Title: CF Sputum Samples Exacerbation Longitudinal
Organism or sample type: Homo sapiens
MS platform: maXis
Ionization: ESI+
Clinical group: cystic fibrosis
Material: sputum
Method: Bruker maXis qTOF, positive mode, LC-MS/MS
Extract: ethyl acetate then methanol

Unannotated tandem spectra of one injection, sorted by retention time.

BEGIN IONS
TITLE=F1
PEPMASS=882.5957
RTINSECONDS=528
882.5976 100
879.6926 16
819.6224 17
816.5916 21
812.5441 16
804.5310 15
801.8744 14
794.5981 18
779.4902 14
764.5489 14
727.5740 14
726.5826 15
725.5613 15
715.6861 14
537.3187 17
536.5162 16
526.1714 14
404.9237 15
283.0256 17
270.1145 14
184.1375 14
184.0747 28
END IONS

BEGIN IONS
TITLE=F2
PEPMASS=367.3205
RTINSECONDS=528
324.3148 94
314.1736 80
302.8966 63
237.1050 73
184.0754 71
140.0549 100
END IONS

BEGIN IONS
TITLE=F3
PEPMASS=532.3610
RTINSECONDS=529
532.3562 100
529.4085 25
505.8376 22
465.2553 23
465.2202 41
458.8640 27
437.2336 25
400.1880 35
397.2274 32
381.2801 24
380.7682 25
380.2651 30
371.7695 37
371.2663 62
362.2623 29
350.8869 26
323.1725 26
265.2675 24
264.2635 22
243.9478 28
135.0068 25
121.1027 26
END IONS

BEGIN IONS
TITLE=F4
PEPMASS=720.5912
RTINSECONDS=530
720.5936 13
718.8201 7
718.5775 12
666.5085 5
648.7684 5
577.5224 6
542.8178 6
537.5032 5
535.2677 5
522.5802 5
521.7980 6
477.7964 5
429.2924 4
340.3022 7
295.2834 4
243.9384 5
242.9262 6
185.0778 6
184.0747 100
183.0912 4
167.0712 6
164.0011 4
END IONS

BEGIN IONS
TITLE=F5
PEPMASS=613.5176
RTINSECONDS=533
611.3459 6
557.4703 5
553.3566 6
520.4986 6
512.7859 5
459.8238 9
412.8354 6
402.8439 6
389.2632 7
369.2083 5
342.8917 5
332.1679 6
330.2461 15
329.2444 100
271.9934 7
270.9703 5
240.9234 5
238.1205 6
222.9234 5
204.0954 7
168.0708 10
104.1056 7
END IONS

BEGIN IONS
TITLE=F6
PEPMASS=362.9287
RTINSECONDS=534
361.3387 37
361.2857 28
361.2290 27
361.1521 36
360.3217 25
346.2484 31
331.7328 37
323.2226 35
302.8654 38
282.8724 24
278.9065 37
249.1194 20
247.2476 31
228.9585 32
226.9517 85
219.1341 34
200.1118 22
158.9635 100
135.0114 27
90.9771 28
END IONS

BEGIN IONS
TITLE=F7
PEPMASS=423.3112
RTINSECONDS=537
369.2160 53
357.1516 47
343.1386 46
313.1937 49
305.2322 53
295.1945 53
266.1044 54
262.9034 38
256.3041 39
240.9151 100
237.1142 42
229.0023 47
226.9500 35
223.1345 47
222.9041 42
214.2525 53
200.9263 42
184.0727 48
182.1499 51
166.0651 45
158.9759 37
151.1502 50
END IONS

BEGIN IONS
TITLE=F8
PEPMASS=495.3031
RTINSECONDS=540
495.3031 100
493.4530 4
491.9069 2
450.7195 4
433.3264 2
427.2085 6
404.8316 7
385.3739 8
382.3676 5
361.2403 7
357.1629 5
340.3425 8
314.8724 5
305.1661 6
242.9262 6
226.9492 4
222.0151 5
218.9771 7
158.9647 25
END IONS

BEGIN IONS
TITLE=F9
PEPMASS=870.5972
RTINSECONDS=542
870.5912 100
854.6363 26
813.5803 22
800.4379 20
799.5598 19
768.7590 17
758.1733 18
726.5886 21
724.7604 21
692.6975 17
686.8016 16
602.8186 18
602.2421 22
598.8574 18
480.3447 19
443.9216 22
437.3335 21
412.7788 16
400.2079 17
393.2984 20
381.2787 16
294.9346 18
END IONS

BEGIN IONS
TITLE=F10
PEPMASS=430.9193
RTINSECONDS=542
429.3873 27
407.2579 41
406.1421 43
347.2207 36
345.2358 50
340.2250 25
326.2387 25
326.0087 32
322.8702 33
321.2327 36
303.2188 26
243.1371 32
226.9501 36
198.9985 47
194.9957 32
176.0350 39
165.0477 41
159.9687 33
158.9655 100
109.1048 30
97.1001 30
90.9768 39
END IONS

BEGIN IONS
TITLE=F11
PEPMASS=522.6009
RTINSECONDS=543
522.6013 100
520.7574 1
520.5849 2
492.3086 3
462.0114 3
452.3822 2
413.2763 2
397.2115 3
390.8644 2
365.3409 3
362.8421 3
342.2102 4
339.2896 2
323.2190 2
272.3348 3
270.3135 4
267.1215 2
265.1799 2
261.1443 3
248.9404 2
193.0828 3
155.0433 3
END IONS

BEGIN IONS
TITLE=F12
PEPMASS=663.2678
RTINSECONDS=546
661.5413 24
661.4294 24
661.2834 23
660.2678 34
656.2670 25
644.3016 42
643.2893 21
622.3038 21
621.3128 100
596.7601 26
594.3414 23
566.2352 20
565.2531 45
552.8467 23
510.1753 24
443.3138 20
415.9022 24
335.1962 22
301.2087 35
265.9615 23
238.1420 21
213.1440 27
END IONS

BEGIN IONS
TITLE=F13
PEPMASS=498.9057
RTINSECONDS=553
497.3200 29
497.2135 25
496.5348 18
496.3264 31
438.8331 19
433.1732 23
344.8550 24
344.2824 18
324.8455 11
305.1765 22
301.8930 31
294.9449 27
227.2499 12
226.9519 100
226.0963 10
209.0784 15
176.9763 23
160.9670 8
159.1140 8
158.9651 93
140.9537 19
108.0782 28
END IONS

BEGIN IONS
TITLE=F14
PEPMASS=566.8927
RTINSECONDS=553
564.4276 23
493.2762 18
481.2436 24
434.8856 19
430.8360 20
366.9060 28
300.8875 28
284.9179 20
249.1571 18
227.9645 52
226.9528 100
218.9182 23
216.9263 27
200.9488 24
197.0828 26
185.0867 20
184.0781 24
158.9672 31
147.0627 25
129.0500 27
124.9970 23
124.9347 23
END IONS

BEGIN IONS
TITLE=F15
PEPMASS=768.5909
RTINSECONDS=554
768.5953 25
766.5450 7
723.5103 6
711.5103 6
710.5180 16
709.5248 11
707.5014 5
626.5411 6
563.5386 10
546.8500 4
430.9186 10
406.9607 8
362.9267 7
226.9487 12
207.9949 5
195.0012 5
185.0762 7
184.0746 100
184.0025 4
164.0130 9
158.9643 5
146.9830 4
END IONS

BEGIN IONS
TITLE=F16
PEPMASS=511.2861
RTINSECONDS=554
509.5911 13
509.3188 38
481.4969 16
471.2501 13
441.3130 16
369.3383 15
320.1920 16
314.2053 19
288.3243 16
287.3114 20
286.3238 14
282.3204 17
265.9615 18
240.9296 28
237.1142 14
209.1187 19
160.9519 15
142.9400 100
129.9930 20
123.0399 17
121.1005 16
119.0853 16
END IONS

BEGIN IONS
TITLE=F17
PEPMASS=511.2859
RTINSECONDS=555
509.4518 9
509.3219 42
493.5735 15
493.3513 8
492.5502 14
490.8084 12
378.8576 14
377.2312 19
372.1703 11
364.8199 19
335.1379 9
295.1329 12
282.3211 20
258.2787 17
255.2919 21
254.3008 18
253.1057 5
242.2783 16
226.9530 18
142.9385 100
135.0068 15
133.1034 12
END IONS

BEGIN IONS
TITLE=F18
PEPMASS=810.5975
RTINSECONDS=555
810.6072 22
808.5883 20
781.0189 9
751.5458 11
750.5237 11
749.5779 8
749.5026 7
742.5955 8
684.8107 8
628.5462 10
626.5359 9
605.5751 9
542.8317 8
443.2007 8
342.3170 8
333.9549 7
207.9969 20
206.0734 7
185.0758 22
184.0746 100
146.9838 16
123.1238 8
END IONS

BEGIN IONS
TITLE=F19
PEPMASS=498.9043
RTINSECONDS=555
497.3555 17
497.2668 16
497.1913 12
496.5436 18
496.3308 22
481.2829 15
411.2397 16
390.8512 17
337.7370 15
322.8669 25
311.1823 17
302.8239 20
300.8806 15
284.3270 19
251.0896 20
236.9855 17
228.9528 24
226.9559 100
188.0579 13
184.8864 15
158.9646 76
135.0206 25
END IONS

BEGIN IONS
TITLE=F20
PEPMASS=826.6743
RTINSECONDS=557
826.6822 15
823.6394 5
783.1450 5
769.6255 6
768.5051 5
690.7922 5
667.7936 5
639.5853 5
627.5528 5
604.8433 5
587.8143 7
572.8847 6
562.4199 5
488.1533 5
420.8931 8
266.1401 5
226.9590 12
197.0213 7
186.0926 5
185.0752 11
184.0745 100
134.9998 6
END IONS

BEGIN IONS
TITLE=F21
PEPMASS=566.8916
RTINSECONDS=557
565.3784 20
564.3567 19
563.5201 11
526.8107 17
526.4134 7
500.2892 25
493.2275 23
479.2113 14
438.8331 17
431.9976 19
340.8641 19
333.2061 16
319.1707 13
310.6769 7
299.1020 11
288.0270 13
226.9536 100
184.0727 19
159.9687 22
158.9634 79
158.9207 22
146.9806 16
END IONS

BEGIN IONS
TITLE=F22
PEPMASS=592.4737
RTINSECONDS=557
592.4660 97
590.4373 41
513.3448 39
504.2052 29
398.3984 42
390.8512 28
363.8740 39
344.8513 29
331.2074 36
326.1740 26
320.8654 27
301.2122 43
290.1859 26
263.1679 26
252.1314 43
185.0759 31
144.9384 33
142.9388 96
137.0540 34
109.1027 38
105.1100 34
104.1080 100
END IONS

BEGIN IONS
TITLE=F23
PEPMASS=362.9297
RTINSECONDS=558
361.3689 32
361.2781 30
361.2176 32
306.1543 38
300.8863 45
299.1708 9
297.1021 28
293.1839 30
282.8958 46
250.1917 36
223.1196 33
158.9629 100
90.9809 38
END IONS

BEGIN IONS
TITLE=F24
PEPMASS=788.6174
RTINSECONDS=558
788.6229 13
786.6008 6
785.5950 4
784.5739 5
726.5135 3
659.8356 3
606.5560 9
605.5601 12
604.5471 6
603.5494 5
602.8430 4
508.3967 4
446.3401 4
340.3058 3
339.2918 3
265.9615 4
226.9524 7
186.0807 4
185.0769 10
184.0740 100
183.0943 3
158.9684 3
END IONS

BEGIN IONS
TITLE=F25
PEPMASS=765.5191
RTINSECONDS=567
707.5045 25
699.5408 11
698.5281 56
697.5229 72
640.4783 13
639.4793 13
638.5087 13
638.4538 23
625.5186 15
563.5302 14
514.4589 14
427.2537 11
424.9039 10
226.9520 19
213.1615 11
194.9957 12
185.1146 13
185.0844 12
184.0751 100
164.0083 10
146.9830 17
127.1489 14
END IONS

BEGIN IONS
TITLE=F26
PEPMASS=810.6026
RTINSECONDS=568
810.6036 49
808.5760 21
807.5087 12
752.5339 13
751.5298 40
749.5507 12
725.5590 12
664.2240 13
656.8840 13
642.7602 13
627.5263 25
626.5082 22
537.9416 11
536.8389 13
430.9145 18
336.9329 18
322.3537 13
211.0398 12
207.9984 44
185.0752 22
184.0738 100
158.9668 16
END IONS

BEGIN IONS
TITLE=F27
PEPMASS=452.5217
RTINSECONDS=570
452.5228 100
447.3793 5
413.2561 4
386.1791 6
383.2895 5
322.3251 7
288.3142 11
242.2845 5
228.2651 5
227.1989 7
200.8614 8
189.1430 4
169.0242 6
162.9426 9
114.0596 8
END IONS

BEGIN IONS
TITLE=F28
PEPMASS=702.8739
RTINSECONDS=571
700.5536 14
698.5239 10
515.4754 13
463.2357 10
434.8856 10
399.2251 12
390.2730 11
294.9386 25
280.2909 10
229.0746 10
228.9542 11
226.9530 70
193.1215 10
191.1106 11
186.0763 10
185.0781 12
184.0751 100
173.1109 10
166.1695 10
158.9684 10
135.1155 10
133.1011 11
END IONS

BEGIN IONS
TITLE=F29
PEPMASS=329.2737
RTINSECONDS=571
327.3811 45
312.1590 46
308.1634 47
289.1542 48
288.2398 20
287.3586 52
286.3080 89
264.2830 47
236.2343 58
233.0967 49
218.9447 39
193.0330 57
185.0759 42
184.8052 11
184.0771 100
175.0356 58
125.0036 50
END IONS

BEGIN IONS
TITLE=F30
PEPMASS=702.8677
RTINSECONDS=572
641.4698 11
640.4630 7
564.4938 10
530.3110 7
446.8827 8
438.3038 7
377.2787 7
358.8461 7
340.2942 7
339.2883 18
337.2784 7
311.2525 10
294.9474 10
242.9169 7
227.0159 8
226.9544 56
199.1417 7
185.0822 21
184.0745 100
158.9860 7
134.9998 7
125.0103 7
END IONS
